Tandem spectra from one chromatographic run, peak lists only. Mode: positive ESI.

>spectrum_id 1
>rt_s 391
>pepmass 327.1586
|m/z (Th)|abundance|
|:---|:---|
|175.042|5|
|239.074|8|
|253.084|5|
|260.922|6|
|271.097|19|
|285.105|9|
|286.132|5|
|297.112|17|
|298.117|6|
|327.161|100|

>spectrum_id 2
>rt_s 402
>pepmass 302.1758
|m/z (Th)|abundance|
|:---|:---|
|133.023|18|
|151.039|14|
|178.050|100|
|188.073|17|
|206.088|14|
|230.936|14|
|231.936|15|
|233.102|14|
|281.073|24|
|302.180|51|

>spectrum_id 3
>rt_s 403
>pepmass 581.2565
|m/z (Th)|abundance|
|:---|:---|
|337.109|16|
|349.144|15|
|353.974|10|
|469.764|10|
|501.614|14|
|505.542|9|
|537.083|9|
|561.515|10|
|579.264|11|
|581.258|100|

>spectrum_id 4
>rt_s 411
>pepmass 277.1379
|m/z (Th)|abundance|
|:---|:---|
|120.026|5|
|131.002|7|
|133.102|4|
|147.029|7|
|156.039|12|
|188.964|5|
|229.991|6|
|234.951|10|
|252.961|8|
|277.139|100|

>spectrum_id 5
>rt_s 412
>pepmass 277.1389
|m/z (Th)|abundance|
|:---|:---|
|79.054|3|
|98.978|3|
|131.003|5|
|149.015|10|
|156.038|15|
|196.103|2|
|211.994|3|
|229.993|9|
|252.958|3|
|277.138|100|

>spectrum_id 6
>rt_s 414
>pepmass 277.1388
|m/z (Th)|abundance|
|:---|:---|
|156.037|26|
|167.023|7|
|206.980|6|
|229.993|23|
|231.933|10|
|234.950|9|
|248.004|12|
|253.004|6|
|253.118|6|
|277.140|100|

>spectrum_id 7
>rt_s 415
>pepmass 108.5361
|m/z (Th)|abundance|
|:---|:---|
|87.003|13|
|96.005|10|
|97.028|13|
|97.491|11|
|97.515|10|
|98.513|100|
|100.376|4|

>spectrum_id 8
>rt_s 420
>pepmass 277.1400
|m/z (Th)|abundance|
|:---|:---|
|149.013|24|
|156.054|11|
|183.038|7|
|211.981|9|
|213.926|8|
|229.999|25|
|234.961|10|
|248.046|11|
|251.936|10|
|277.140|100|

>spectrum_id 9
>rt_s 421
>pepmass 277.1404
|m/z (Th)|abundance|
|:---|:---|
|97.029|16|
|148.075|21|
|149.011|19|
|156.040|19|
|167.021|20|
|203.020|17|
|229.994|19|
|234.955|24|
|252.957|17|
|277.143|100|

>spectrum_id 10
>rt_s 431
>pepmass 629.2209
|m/z (Th)|abundance|
|:---|:---|
|469.186|13|
|481.155|16|
|496.174|15|
|541.214|32|
|542.203|13|
|569.207|84|
|570.206|31|
|571.210|13|
|597.201|14|
|629.225|100|

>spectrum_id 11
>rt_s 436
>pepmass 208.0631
|m/z (Th)|abundance|
|:---|:---|
|84.948|12|
|84.963|40|
|125.984|24|
|130.995|11|
|143.997|100|
|148.047|13|
|176.041|30|
|185.026|16|
|194.052|33|
|202.986|15|

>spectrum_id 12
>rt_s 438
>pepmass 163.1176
|m/z (Th)|abundance|
|:---|:---|
|84.961|8|
|119.071|8|
|121.096|14|
|135.084|10|
|141.086|10|
|142.036|12|
|148.070|9|
|149.120|31|
|152.064|8|
|163.119|100|

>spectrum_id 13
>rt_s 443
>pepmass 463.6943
|m/z (Th)|abundance|
|:---|:---|
|84.046|17|
|130.049|38|
|177.047|12|
|207.098|13|
|305.048|12|
|393.702|17|
|447.678|18|
|455.180|18|
|459.235|15|
|463.691|100|

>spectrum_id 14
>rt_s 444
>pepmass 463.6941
|m/z (Th)|abundance|
|:---|:---|
|84.042|16|
|130.048|43|
|213.042|13|
|252.104|30|
|383.672|14|
|420.910|15|
|426.180|31|
|450.194|15|
|460.225|20|
|463.694|100|

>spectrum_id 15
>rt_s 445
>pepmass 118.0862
|m/z (Th)|abundance|
|:---|:---|
|76.932|10|
|100.077|9|
|100.105|6|
|118.084|100|

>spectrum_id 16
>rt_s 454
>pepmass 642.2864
|m/z (Th)|abundance|
|:---|:---|
|289.892|5|
|452.190|6|
|494.211|6|
|528.220|11|
|529.205|7|
|542.233|15|
|543.245|6|
|581.888|5|
|611.539|5|
|642.289|100|

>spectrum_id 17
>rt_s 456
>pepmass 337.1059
|m/z (Th)|abundance|
|:---|:---|
|123.057|9|
|224.994|7|
|229.087|8|
|240.985|7|
|256.074|8|
|257.056|9|
|301.900|8|
|320.880|7|
|335.148|14|
|337.109|100|

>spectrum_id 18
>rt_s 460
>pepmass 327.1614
|m/z (Th)|abundance|
|:---|:---|
|200.094|8|
|229.094|12|
|239.073|16|
|241.049|11|
|255.099|8|
|259.093|12|
|270.096|11|
|285.108|9|
|297.113|21|
|327.162|100|

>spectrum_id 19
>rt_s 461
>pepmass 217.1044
|m/z (Th)|abundance|
|:---|:---|
|161.037|25|
|170.041|47|
|173.104|16|
|179.047|29|
|182.050|15|
|184.054|15|
|193.059|100|
|194.061|14|
|195.056|16|
|205.059|15|

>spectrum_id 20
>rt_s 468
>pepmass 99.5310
|m/z (Th)|abundance|
|:---|:---|
|87.002|100|
|97.028|90|

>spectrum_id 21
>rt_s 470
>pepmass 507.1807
|m/z (Th)|abundance|
|:---|:---|
|193.779|11|
|256.939|17|
|265.086|16|
|265.105|11|
|281.081|21|
|403.313|12|
|413.791|11|
|454.526|14|
|475.287|14|
|507.182|100|

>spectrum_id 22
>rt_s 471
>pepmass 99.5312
|m/z (Th)|abundance|
|:---|:---|
|88.005|38|
|97.029|100|
|98.009|27|

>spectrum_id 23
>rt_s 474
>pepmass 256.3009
|m/z (Th)|abundance|
|:---|:---|
|195.053|15|
|217.049|33|
|225.062|22|
|227.071|16|
|229.049|51|
|232.925|20|
|234.938|32|
|246.224|13|
|252.946|24|
|256.300|100|

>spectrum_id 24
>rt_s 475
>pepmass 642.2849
|m/z (Th)|abundance|
|:---|:---|
|349.162|4|
|454.179|3|
|464.191|4|
|528.222|20|
|529.224|10|
|530.229|6|
|542.238|10|
|543.235|5|
|582.788|3|
|642.288|100|

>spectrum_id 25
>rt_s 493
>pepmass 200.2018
|m/z (Th)|abundance|
|:---|:---|
|83.091|10|
|84.083|11|
|143.997|9|
|144.062|11|
|161.016|9|
|177.048|10|
|185.047|42|
|193.985|9|
|196.937|10|
|200.203|100|

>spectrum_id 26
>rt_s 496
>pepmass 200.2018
|m/z (Th)|abundance|
|:---|:---|
|119.951|14|
|126.951|14|
|157.961|12|
|158.945|11|
|170.069|14|
|176.040|13|
|176.978|39|
|178.964|11|
|194.989|16|
|200.203|100|

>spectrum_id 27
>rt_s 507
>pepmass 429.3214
|m/z (Th)|abundance|
|:---|:---|
|144.059|11|
|186.939|14|
|214.924|17|
|308.906|13|
|322.843|13|
|359.865|14|
|390.381|15|
|396.119|13|
|411.152|14|
|429.320|100|

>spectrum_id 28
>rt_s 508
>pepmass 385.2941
|m/z (Th)|abundance|
|:---|:---|
|210.007|9|
|293.065|9|
|299.028|10|
|322.054|13|
|342.211|13|
|342.887|10|
|366.850|10|
|371.698|9|
|379.068|17|
|385.292|100|

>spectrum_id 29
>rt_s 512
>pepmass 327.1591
|m/z (Th)|abundance|
|:---|:---|
|185.062|31|
|187.086|26|
|197.061|30|
|213.056|35|
|239.073|100|
|240.909|27|
|271.091|48|
|282.088|32|
|285.144|27|
|302.678|28|

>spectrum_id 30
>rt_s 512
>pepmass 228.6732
|m/z (Th)|abundance|
|:---|:---|
|126.081|14|
|154.113|38|
|163.082|12|
|175.043|18|
|176.042|20|
|185.118|19|
|186.068|12|
|187.040|18|
|189.054|16|
|207.144|100|

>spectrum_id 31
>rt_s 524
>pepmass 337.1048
|m/z (Th)|abundance|
|:---|:---|
|149.133|11|
|162.944|9|
|229.081|8|
|291.930|9|
|294.876|11|
|296.092|9|
|301.281|9|
|313.906|9|
|331.797|8|
|337.102|100|

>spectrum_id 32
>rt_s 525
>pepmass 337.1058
|m/z (Th)|abundance|
|:---|:---|
|123.080|13|
|237.046|13|
|276.911|24|
|288.894|14|
|298.893|14|
|308.914|22|
|313.898|13|
|319.156|13|
|320.873|14|
|337.108|100|

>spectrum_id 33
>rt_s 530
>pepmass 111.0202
|m/z (Th)|abundance|
|:---|:---|
|77.011|41|
|79.001|37|
|87.003|37|
|88.005|29|
|96.009|100|
|97.010|85|
|97.034|91|
|100.013|41|
|106.015|92|
|111.020|26|

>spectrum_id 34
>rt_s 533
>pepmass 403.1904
|m/z (Th)|abundance|
|:---|:---|
|82.941|10|
|172.957|11|
|241.221|19|
|242.220|10|
|307.082|10|
|307.858|11|
|340.978|10|
|363.027|13|
|379.063|13|
|403.196|100|

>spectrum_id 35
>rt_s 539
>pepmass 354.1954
|m/z (Th)|abundance|
|:---|:---|
|81.069|12|
|229.082|11|
|285.178|14|
|303.185|100|
|304.181|18|
|305.191|14|
|305.219|10|
|307.180|12|
|312.117|13|
|321.192|29|

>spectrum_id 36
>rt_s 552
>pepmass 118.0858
|m/z (Th)|abundance|
|:---|:---|
|97.989|7|
|118.087|100|

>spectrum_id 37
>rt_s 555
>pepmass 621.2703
|m/z (Th)|abundance|
|:---|:---|
|461.199|6|
|475.199|4|
|519.232|4|
|521.263|5|
|547.226|10|
|548.234|5|
|549.247|5|
|550.261|4|
|593.281|7|
|621.272|100|

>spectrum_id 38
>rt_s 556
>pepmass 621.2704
|m/z (Th)|abundance|
|:---|:---|
|419.197|4|
|433.211|5|
|447.214|5|
|474.205|5|
|519.246|12|
|547.236|9|
|549.245|5|
|575.219|4|
|593.274|4|
|621.270|100|

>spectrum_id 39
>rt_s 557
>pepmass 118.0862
|m/z (Th)|abundance|
|:---|:---|
|76.015|4|
|118.086|100|

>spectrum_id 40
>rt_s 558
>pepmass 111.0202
|m/z (Th)|abundance|
|:---|:---|
|87.004|24|
|97.008|100|
|97.029|44|
|98.000|25|
|101.009|23|
|106.015|63|
|109.038|20|

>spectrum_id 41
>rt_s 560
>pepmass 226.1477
|m/z (Th)|abundance|
|:---|:---|
|85.100|12|
|130.999|17|
|149.012|42|
|167.024|30|
|168.034|10|
|175.039|20|
|194.125|13|
|203.131|54|
|203.951|7|
|212.137|100|

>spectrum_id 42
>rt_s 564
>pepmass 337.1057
|m/z (Th)|abundance|
|:---|:---|
|99.984|13|
|140.859|14|
|152.052|14|
|219.179|17|
|269.919|13|
|272.918|12|
|286.868|14|
|314.041|19|
|314.910|12|
|337.104|100|

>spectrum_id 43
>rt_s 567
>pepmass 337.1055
|m/z (Th)|abundance|
|:---|:---|
|190.964|6|
|271.922|9|
|292.910|9|
|294.841|6|
|301.907|8|
|308.679|6|
|308.905|10|
|311.891|11|
|315.105|7|
|337.106|100|

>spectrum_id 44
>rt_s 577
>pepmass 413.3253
|m/z (Th)|abundance|
|:---|:---|
|179.148|4|
|203.197|5|
|312.359|4|
|327.892|5|
|332.888|5|
|352.936|4|
|354.275|3|
|370.886|5|
|403.752|6|
|413.327|100|

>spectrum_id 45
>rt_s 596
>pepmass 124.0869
|m/z (Th)|abundance|
|:---|:---|
|84.962|7|
|124.086|100|

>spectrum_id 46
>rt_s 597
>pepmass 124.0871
|m/z (Th)|abundance|
|:---|:---|
|98.068|4|
|99.025|5|
|116.971|3|
|117.971|4|
|120.984|5|
|124.088|100|

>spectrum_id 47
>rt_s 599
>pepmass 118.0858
|m/z (Th)|abundance|
|:---|:---|
|104.037|11|
|118.086|100|

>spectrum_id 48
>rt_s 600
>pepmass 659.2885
|m/z (Th)|abundance|
|:---|:---|
|211.149|6|
|365.176|6|
|385.267|6|
|432.155|6|
|584.257|6|
|639.311|17|
|655.387|7|
|656.420|7|
|657.404|7|
|659.290|100|

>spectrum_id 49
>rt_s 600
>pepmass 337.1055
|m/z (Th)|abundance|
|:---|:---|
|203.023|49|
|241.214|29|
|279.077|17|
|284.082|17|
|306.160|17|
|308.185|15|
|315.843|16|
|323.868|17|
|335.183|100|
|337.108|90|

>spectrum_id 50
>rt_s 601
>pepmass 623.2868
|m/z (Th)|abundance|
|:---|:---|
|421.236|8|
|459.254|6|
|475.994|11|
|509.680|6|
|551.258|10|
|552.282|7|
|559.239|11|
|605.016|6|
|605.275|9|
|623.289|100|

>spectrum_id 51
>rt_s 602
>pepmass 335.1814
|m/z (Th)|abundance|
|:---|:---|
|107.073|9|
|149.136|7|
|160.058|8|
|203.023|13|
|241.218|18|
|245.117|7|
|251.144|8|
|261.069|9|
|310.917|8|
|335.180|100|

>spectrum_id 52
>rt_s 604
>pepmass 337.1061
|m/z (Th)|abundance|
|:---|:---|
|221.034|15|
|229.082|19|
|241.212|22|
|243.228|12|
|310.875|14|
|313.204|24|
|331.219|45|
|335.181|100|
|335.231|81|
|337.107|90|

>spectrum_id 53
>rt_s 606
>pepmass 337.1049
|m/z (Th)|abundance|
|:---|:---|
|241.226|16|
|259.102|12|
|294.736|18|
|295.201|13|
|299.183|23|
|313.206|29|
|322.866|14|
|331.216|63|
|335.183|24|
|335.228|100|

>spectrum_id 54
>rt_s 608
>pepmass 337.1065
|m/z (Th)|abundance|
|:---|:---|
|80.944|8|
|106.968|9|
|135.113|9|
|163.136|6|
|184.890|9|
|327.234|9|
|329.853|10|
|331.211|9|
|332.686|8|
|337.105|100|

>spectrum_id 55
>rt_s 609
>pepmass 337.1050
|m/z (Th)|abundance|
|:---|:---|
|115.110|14|
|250.201|13|
|265.112|18|
|268.863|14|
|290.887|13|
|308.909|20|
|321.915|16|
|324.716|13|
|331.217|15|
|337.103|100|

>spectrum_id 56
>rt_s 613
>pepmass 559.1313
|m/z (Th)|abundance|
|:---|:---|
|117.957|4|
|261.183|3|
|283.029|4|
|303.962|3|
|358.085|4|
|373.097|4|
|374.128|4|
|473.791|3|
|499.177|4|
|559.130|100|

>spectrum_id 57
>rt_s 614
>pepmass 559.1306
|m/z (Th)|abundance|
|:---|:---|
|221.091|10|
|223.043|16|
|225.060|11|
|269.216|12|
|299.064|11|
|359.253|21|
|372.109|12|
|378.295|26|
|523.474|11|
|559.128|100|

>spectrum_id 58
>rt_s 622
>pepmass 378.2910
|m/z (Th)|abundance|
|:---|:---|
|267.267|14|
|268.273|5|
|323.221|4|
|341.248|6|
|341.306|23|
|359.250|11|
|359.317|9|
|360.252|4|
|360.320|4|
|378.290|100|

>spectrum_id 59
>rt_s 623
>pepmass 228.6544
|m/z (Th)|abundance|
|:---|:---|
|96.097|32|
|131.002|34|
|159.045|45|
|163.975|33|
|167.018|30|
|171.050|57|
|175.039|100|
|187.045|48|
|213.069|33|
|226.159|41|

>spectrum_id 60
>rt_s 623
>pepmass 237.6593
|m/z (Th)|abundance|
|:---|:---|
|85.098|12|
|109.071|7|
|131.001|25|
|149.011|19|
|167.024|13|
|208.141|23|
|217.148|75|
|221.085|7|
|221.890|8|
|226.154|100|

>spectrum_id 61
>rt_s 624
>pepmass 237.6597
|m/z (Th)|abundance|
|:---|:---|
|85.099|18|
|130.997|23|
|149.013|94|
|151.156|21|
|167.023|41|
|176.041|15|
|208.129|17|
|208.222|10|
|217.147|71|
|226.151|100|

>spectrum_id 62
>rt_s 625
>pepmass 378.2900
|m/z (Th)|abundance|
|:---|:---|
|85.100|7|
|149.012|8|
|223.049|15|
|245.163|10|
|267.269|15|
|341.238|15|
|341.308|29|
|359.247|35|
|359.316|17|
|378.288|100|

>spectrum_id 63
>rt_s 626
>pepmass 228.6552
|m/z (Th)|abundance|
|:---|:---|
|133.103|23|
|163.963|35|
|173.057|40|
|175.037|100|
|185.062|24|
|189.052|35|
|211.069|31|
|213.057|30|
|221.877|31|
|226.155|39|

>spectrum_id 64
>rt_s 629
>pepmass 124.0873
|m/z (Th)|abundance|
|:---|:---|
|123.055|3|
|123.088|11|
|124.041|3|
|124.087|100|
|124.124|2|

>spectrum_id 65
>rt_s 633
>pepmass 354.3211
|m/z (Th)|abundance|
|:---|:---|
|95.015|24|
|107.049|14|
|113.076|21|
|115.048|14|
|117.077|14|
|201.088|14|
|331.235|16|
|331.310|25|
|349.086|15|
|354.322|100|

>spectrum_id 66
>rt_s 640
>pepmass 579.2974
|m/z (Th)|abundance|
|:---|:---|
|349.149|9|
|421.235|10|
|434.253|13|
|447.220|9|
|463.216|14|
|475.247|7|
|561.280|10|
|562.294|8|
|573.999|9|
|579.297|100|

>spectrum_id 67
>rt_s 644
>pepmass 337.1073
|m/z (Th)|abundance|
|:---|:---|
|114.956|9|
|228.041|9|
|277.254|9|
|305.897|11|
|306.099|16|
|306.356|12|
|314.016|9|
|315.114|10|
|316.879|13|
|337.108|100|

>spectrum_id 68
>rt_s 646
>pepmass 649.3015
|m/z (Th)|abundance|
|:---|:---|
|450.007|5|
|458.689|5|
|462.193|5|
|501.223|5|
|504.100|6|
|547.275|6|
|549.052|5|
|575.274|9|
|621.312|11|
|649.297|100|

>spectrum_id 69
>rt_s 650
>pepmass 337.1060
|m/z (Th)|abundance|
|:---|:---|
|97.076|11|
|108.090|11|
|114.090|11|
|123.121|11|
|128.104|12|
|180.914|12|
|189.176|13|
|311.894|12|
|313.887|12|
|337.105|100|

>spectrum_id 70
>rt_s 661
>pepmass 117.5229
|m/z (Th)|abundance|
|:---|:---|
|76.932|95|
|104.944|100|

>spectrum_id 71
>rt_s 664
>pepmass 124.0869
|m/z (Th)|abundance|
|:---|:---|
|115.965|1|
|124.087|100|

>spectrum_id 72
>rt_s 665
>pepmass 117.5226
|m/z (Th)|abundance|
|:---|:---|
|116.974|100|
|117.958|41|

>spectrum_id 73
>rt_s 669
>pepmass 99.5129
|m/z (Th)|abundance|
|:---|:---|
|87.999|54|
|88.101|22|
|97.011|100|
|98.003|34|

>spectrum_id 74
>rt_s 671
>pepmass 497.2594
|m/z (Th)|abundance|
|:---|:---|
|81.034|16|
|85.027|28|
|95.087|18|
|225.040|41|
|332.155|40|
|335.151|100|
|335.259|22|
|337.142|27|
|475.374|16|
|495.755|22|

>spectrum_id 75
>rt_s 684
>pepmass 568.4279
|m/z (Th)|abundance|
|:---|:---|
|129.073|14|
|133.099|22|
|145.098|21|
|173.134|26|
|183.115|19|
|225.163|14|
|229.089|33|
|338.282|15|
|476.364|48|
|568.431|100|

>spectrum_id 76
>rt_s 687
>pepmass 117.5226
|m/z (Th)|abundance|
|:---|:---|
|76.933|82|
|92.941|45|
|94.943|100|

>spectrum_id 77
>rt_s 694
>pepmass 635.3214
|m/z (Th)|abundance|
|:---|:---|
|434.245|3|
|447.220|4|
|459.219|4|
|460.226|7|
|461.238|5|
|533.258|5|
|561.286|17|
|562.292|9|
|563.305|7|
|635.324|100|

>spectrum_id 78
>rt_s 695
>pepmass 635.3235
|m/z (Th)|abundance|
|:---|:---|
|447.219|4|
|460.225|4|
|461.234|4|
|519.242|3|
|533.256|3|
|561.285|14|
|562.293|4|
|563.303|9|
|564.298|2|
|635.324|100|

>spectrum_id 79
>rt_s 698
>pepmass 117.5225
|m/z (Th)|abundance|
|:---|:---|
|94.943|100|

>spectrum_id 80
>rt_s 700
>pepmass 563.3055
|m/z (Th)|abundance|
|:---|:---|
|419.224|4|
|433.202|5|
|434.245|5|
|435.254|4|
|436.257|5|
|447.224|12|
|448.224|5|
|535.273|7|
|535.306|6|
|563.302|100|

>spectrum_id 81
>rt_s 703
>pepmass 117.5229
|m/z (Th)|abundance|
|:---|:---|
|76.927|71|
|105.018|100|
|112.955|79|
|114.913|79|

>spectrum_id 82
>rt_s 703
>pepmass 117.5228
|m/z (Th)|abundance|
|:---|:---|
|76.932|100|

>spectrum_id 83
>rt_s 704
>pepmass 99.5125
|m/z (Th)|abundance|
|:---|:---|
|87.946|22|
|88.004|25|
|88.052|15|
|97.009|100|

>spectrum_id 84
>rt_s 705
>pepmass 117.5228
|m/z (Th)|abundance|
|:---|:---|
|116.972|100|
|117.065|46|
|117.961|48|
|118.003|38|

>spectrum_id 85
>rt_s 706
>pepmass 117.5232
|m/z (Th)|abundance|
|:---|:---|
|94.939|85|
|99.102|100|

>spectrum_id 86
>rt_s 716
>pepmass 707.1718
|m/z (Th)|abundance|
|:---|:---|
|84.055|5|
|111.115|5|
|204.893|6|
|225.042|7|
|225.067|6|
|285.014|9|
|341.038|5|
|431.082|7|
|637.052|5|
|707.172|100|

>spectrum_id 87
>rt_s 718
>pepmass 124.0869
|m/z (Th)|abundance|
|:---|:---|
|83.058|1|
|124.086|100|

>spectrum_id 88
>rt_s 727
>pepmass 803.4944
|m/z (Th)|abundance|
|:---|:---|
|145.049|4|
|335.260|7|
|497.317|4|
|520.296|11|
|521.304|6|
|799.444|9|
|799.521|100|
|800.525|45|
|801.521|8|
|803.495|8|

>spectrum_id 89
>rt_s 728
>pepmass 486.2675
|m/z (Th)|abundance|
|:---|:---|
|127.040|25|
|172.974|16|
|310.097|51|
|313.272|34|
|323.105|44|
|335.151|20|
|356.162|21|
|358.146|100|
|359.144|19|
|486.268|29|

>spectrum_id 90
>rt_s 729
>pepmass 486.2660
|m/z (Th)|abundance|
|:---|:---|
|145.046|22|
|230.079|20|
|261.218|24|
|281.101|24|
|310.099|54|
|313.275|42|
|358.148|100|
|359.149|89|
|424.281|21|
|486.260|19|

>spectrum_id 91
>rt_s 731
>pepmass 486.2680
|m/z (Th)|abundance|
|:---|:---|
|85.026|18|
|188.970|18|
|219.088|23|
|255.003|19|
|310.107|27|
|314.097|18|
|335.266|21|
|358.151|100|
|358.657|18|
|359.130|20|

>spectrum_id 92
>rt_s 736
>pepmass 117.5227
|m/z (Th)|abundance|
|:---|:---|
|76.924|100|
|76.937|91|
|106.953|68|

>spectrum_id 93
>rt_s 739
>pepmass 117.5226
|m/z (Th)|abundance|
|:---|:---|
|74.935|72|
|76.931|72|
|94.940|63|
|114.017|81|
|114.948|100|

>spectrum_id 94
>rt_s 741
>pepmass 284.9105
|m/z (Th)|abundance|
|:---|:---|
|80.947|20|
|210.886|17|
|228.894|23|
|235.894|27|
|243.889|18|
|245.882|21|
|251.914|15|
|261.899|69|
|263.892|30|
|279.905|100|

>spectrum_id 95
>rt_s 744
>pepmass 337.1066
|m/z (Th)|abundance|
|:---|:---|
|95.086|8|
|107.087|8|
|162.906|11|
|173.059|9|
|177.163|9|
|191.903|8|
|271.028|11|
|296.338|9|
|326.907|9|
|337.107|100|

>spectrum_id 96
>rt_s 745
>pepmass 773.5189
|m/z (Th)|abundance|
|:---|:---|
|135.123|4|
|195.006|7|
|233.999|4|
|312.259|4|
|434.958|4|
|495.279|5|
|519.296|8|
|520.311|5|
|771.516|4|
|773.517|100|

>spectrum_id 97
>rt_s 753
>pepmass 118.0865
|m/z (Th)|abundance|
|:---|:---|
|116.972|13|
|117.071|6|
|117.960|21|
|117.982|2|
|118.058|3|
|118.086|100|

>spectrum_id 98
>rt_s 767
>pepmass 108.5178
|m/z (Th)|abundance|
|:---|:---|
|93.711|77|
|98.515|37|
|99.511|49|
|102.472|65|
|108.518|100|

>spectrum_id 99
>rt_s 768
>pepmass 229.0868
|m/z (Th)|abundance|
|:---|:---|
|119.978|15|
|175.040|27|
|176.079|11|
|184.885|11|
|186.064|16|
|187.042|14|
|189.942|11|
|211.078|10|
|213.053|17|
|229.089|100|

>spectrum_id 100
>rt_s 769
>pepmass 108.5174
|m/z (Th)|abundance|
|:---|:---|
|97.004|88|
|98.010|100|

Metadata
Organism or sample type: Citrus sinensis
MS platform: maXis 4G
Study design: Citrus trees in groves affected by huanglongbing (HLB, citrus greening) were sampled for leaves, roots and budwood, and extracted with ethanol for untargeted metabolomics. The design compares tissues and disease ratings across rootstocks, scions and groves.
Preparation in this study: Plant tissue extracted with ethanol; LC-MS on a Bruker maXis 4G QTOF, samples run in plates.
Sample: health: Sick; genotype: rootstock: Sour Orange; strain: Parson Brown; material: Leaf; hlb disease rating: 4
Data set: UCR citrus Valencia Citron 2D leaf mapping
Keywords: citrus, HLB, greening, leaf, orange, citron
